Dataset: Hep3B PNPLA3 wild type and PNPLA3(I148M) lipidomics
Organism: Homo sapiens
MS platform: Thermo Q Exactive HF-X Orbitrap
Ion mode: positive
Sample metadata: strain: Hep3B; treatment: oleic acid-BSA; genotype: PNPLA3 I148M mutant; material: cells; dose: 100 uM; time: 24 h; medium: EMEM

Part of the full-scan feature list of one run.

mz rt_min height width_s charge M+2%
859.6034 10.89 1.3e6 12 - -
839.6523 10.89 1.3e6 11 - -
512.4151 10.89 9.2e5 11 - -
628.4991 10.89 7.8e5 19 - -
1470.0517 10.91 5.0e6 4 1 40
786.5024 10.91 3.6e6 6 1 -
1596.0996 10.91 3.5e6 5 1 49
820.5863 10.91 1.7e6 32 - -
601.5190 10.91 1.3e6 9 - -
870.5415 10.91 1.3e6 7 - -
1488.0942 10.91 9.7e5 5 - -
770.7373 10.91 8.6e5 4 - -
699.6035 10.91 8.3e5 9 - -
1496.0666 10.92 7.6e6 8 1 44
1554.0526 10.92 7.4e6 5 1 45
682.5605 10.92 4.9e6 5 1 -
1528.0373 10.92 4.6e6 5 1 50
520.5088 10.92 2.8e6 4 - -
751.5709 10.92 2.8e6 11 1 -
824.5429 10.92 1.4e6 10 - -
1435.1204 10.92 1.4e6 12 - -
825.6050 10.92 1.4e6 11 - -
758.3812 10.92 1.0e6 4 - -
718.6440 10.92 8.0e5 7 - -
496.4198 10.92 7.7e5 5 - -
802.5944 10.93 1.6e6 9 1 -
610.1849 10.93 7.5e5 6 - -
1622.1154 10.95 2.1e6 9 1 54
653.5474 10.95 1.8e6 8 - -
1494.1080 10.95 1.4e6 8 - -
678.5074 10.95 7.6e5 16 - -
664.4916 10.97 1.6e6 6 - -
821.5895 10.97 1.1e6 5 - -
930.6020 10.98 2.8e6 11 1 -
1499.0773 10.98 1.9e6 8 - -
575.5025 10.98 9.0e5 8 - -
828.4904 10.99 1.3e6 7 - -
1546.0764 10.99 1.2e6 11 - -
904.5904 11.01 4.3e6 6 1 -
627.5340 11.01 3.3e6 5 - -
1602.0525 11.01 1.6e6 5 1 -
784.0794 11.03 2.9e6 8 - -
797.0750 11.03 2.7e6 8 - -
739.5958 11.03 1.7e6 11 - -
798.0900 11.03 1.5e6 6 - -
785.0728 11.03 1.2e6 7 - -
651.5339 11.04 7.2e6 6 1 -
911.5654 11.04 3.4e6 5 1 -
722.5111 11.04 3.1e6 6 1 -
796.5844 11.04 2.6e6 14 - -
726.7931 11.05 5.2e6 10 - -
738.3817 11.05 5.2e6 10 - -
1548.0989 11.05 5.0e6 7 1 60
1572.1005 11.05 4.6e6 7 1 58
739.3974 11.05 2.4e6 11 - -
727.7841 11.05 2.4e6 13 - -
1544.0674 11.05 1.5e6 9 - -
770.5078 11.07 3.1e6 18 1 -
748.5255 11.07 2.4e6 11 - -
732.6964 11.07 2.3e6 16 - -
885.6210 11.08 1.7e6 7 - -
744.0459 11.08 9.7e5 9 - -
732.9057 11.11 2.1e6 6 - -
1513.0979 11.11 1.9e6 8 - -
776.2083 11.11 1.9e6 7 - -
1488.0941 11.11 1.7e6 6 - -
1422.0499 11.11 1.7e6 8 - -
1536.0957 11.11 1.2e6 4 - -
884.6149 11.13 2.6e6 9 - -
1526.1008 11.13 1.8e6 13 - -
702.5347 11.13 1.1e6 89 - -
1564.1302 11.14 5.4e6 7 1 -
577.5194 11.14 4.8e6 6 1 -
733.6339 11.14 4.5e6 17 - -
214.5067 11.14 3.7e6 15 - -
752.5233 11.14 3.3e6 7 1 -
732.1820 11.14 1.9e6 11 - -
1486.0825 11.14 1.6e6 4 - -
782.6533 11.16 4.2e6 10 - -
732.4539 11.16 3.4e6 20 - -
1598.1174 11.16 1.7e6 7 - -
1512.0953 11.16 1.5e6 8 - -
1563.1141 11.16 1.3e6 4 - -
736.5661 11.17 4.8e6 17 - -
732.6743 11.17 2.6e6 15 - -
302.7892 11.17 1.4e6 22 - -
549.4871 11.19 2.5e6 17 - -
1538.1072 11.19 1.2e6 7 1 -
1590.1475 11.20 4.6e6 9 1 57
862.5574 11.20 2.7e6 6 - -
830.5672 11.22 7.0e6 11 1 -
1472.0670 11.22 4.7e6 11 - -
762.5795 11.22 4.3e6 24 - -
214.5042 11.22 3.5e6 19 - -
736.5111 11.22 3.0e6 7 - -
1672.1446 11.22 2.7e6 8 - -
1448.0685 11.22 1.9e6 13 - -
1616.1611 11.23 3.5e6 10 1 -
651.5341 11.23 2.7e6 7 1 -
202.1473 11.23 1.4e6 11 - -
1595.1072 11.24 5.5e6 7 1 38
1603.0779 11.24 3.5e6 9 1 57
885.5457 11.24 2.3e6 7 - -
758.1823 11.24 1.7e6 22 - -
1594.1081 11.24 1.7e6 8 - -
614.4837 11.24 1.1e6 7 - -
1621.1237 11.26 6.1e6 7 1 35
759.6531 11.26 3.6e6 24 - -
1671.1418 11.26 2.8e6 7 - -
1673.1483 11.26 2.2e6 4 - -
708.5986 11.26 1.8e6 10 - -
202.1424 11.26 1.3e6 10 - -
526.4309 11.26 9.5e5 7 - -
842.5684 11.27 3.8e6 7 1 -
1618.1703 11.27 2.4e6 11 - -
758.7194 11.27 2.3e6 8 - -
719.5325 11.27 2.0e6 9 - -
796.5239 11.27 1.4e6 11 - -
1463.1516 11.27 1.1e6 5 - -
1473.0707 11.29 4.2e6 10 1 51
801.9072 11.29 1.8e6 10 - -
815.3446 11.29 1.8e6 10 - -
524.5033 11.29 1.7e6 4 - -
726.7942 11.29 1.6e6 10 - -
1548.1004 11.30 4.9e6 10 1 -
1480.0365 11.30 3.3e6 5 1 90
1456.0369 11.30 2.0e6 5 - -
781.5543 11.32 6.2e6 19 - -
765.7271 11.32 1.7e6 23 - -
764.7104 11.33 4.0e6 20 - -
752.5004 11.33 3.9e6 19 - -
1574.1146 11.33 3.5e6 10 1 -
1528.0564 11.33 2.3e6 12 1 -
1627.0802 11.35 2.6e6 7 1 74
1645.1265 11.36 6.0e6 8 1 -
930.6058 11.36 5.7e6 5 1 30
653.5495 11.36 3.9e6 5 1 -
1649.0860 11.36 2.0e6 4 1 -
778.5377 11.36 1.5e6 13 - -
551.5033 11.36 1.5e6 7 - -
758.5041 11.38 6.4e6 23 - -
302.7936 11.38 1.4e6 15 - -
341.3048 11.39 2.7e6 8 - -
1619.1068 11.39 1.5e6 6 - -
758.9432 11.39 1.3e6 11 - -
768.5016 11.39 1.2e6 9 - -
909.5456 11.40 4.2e6 9 1 -
1774.1217 11.40 2.7e6 3 1 -
1605.0850 11.42 1.3e6 6 - -
1675.0936 11.43 2.5e6 7 1 -
772.7773 11.43 1.8e6 10 - -
766.1442 11.43 1.1e6 5 - -
750.5352 11.45 2.5e6 8 - -
850.5590 11.45 2.2e6 18 1 -
1515.0662 11.45 2.0e6 5 - -
760.3736 11.45 1.9e6 10 - -
302.7904 11.45 1.1e6 12 - -
1550.1158 11.46 6.9e6 9 1 49
1554.0693 11.46 5.5e6 6 1 54
1482.0550 11.46 3.0e6 7 1 -
1558.0845 11.46 2.3e6 7 1 -
1671.1385 11.46 1.4e6 8 - -
802.6052 11.46 1.4e6 29 - -
1545.1568 11.48 2.4e6 6 - -
1593.1627 11.48 1.8e6 10 - -
758.6724 11.49 2.1e6 11 - -
1546.0996 11.49 1.5e6 11 1 -
784.7408 11.49 8.9e5 5 - -
784.9904 11.51 1.2e6 12 - -
726.7911 11.51 8.3e5 11 - -
810.5256 11.52 2.7e6 7 1 -
732.6125 11.52 2.4e6 12 - -
651.5346 11.52 2.4e6 8 1 -
1576.1315 11.52 2.2e6 8 - -
779.1891 11.52 1.8e6 12 - -
792.0653 11.52 1.7e6 11 - -
724.5137 11.52 1.7e6 23 - -
1580.0854 11.52 1.4e6 6 1 -
732.6284 11.52 1.0e6 6 - -
738.3816 11.52 7.3e5 7 - -
1568.1629 11.54 5.6e6 10 1 51
575.5026 11.54 5.3e6 12 1 -
738.5041 11.54 1.8e6 6 - -
1572.1165 11.54 1.8e6 11 1 -
1502.1053 11.54 1.7e6 14 - -
1504.0553 11.54 1.6e6 11 1 -
784.4998 11.56 5.0e6 17 1 -
723.5100 11.56 4.5e6 11 - -
784.5167 11.56 4.4e6 9 - -
791.0480 11.56 3.7e6 11 - -
778.1983 11.56 3.4e6 12 - -
214.5069 11.56 2.2e6 25 - -
796.5240 11.56 1.3e6 26 - -
685.4352 11.56 9.2e5 6 - -
704.5219 11.56 8.0e5 13 - -
538.5188 11.56 6.5e5 4 - -
731.6051 11.58 4.0e6 13 - -
817.5930 11.58 1.8e6 13 - -
828.6223 11.58 1.6e6 14 1 -
863.5626 11.58 1.2e6 5 - -
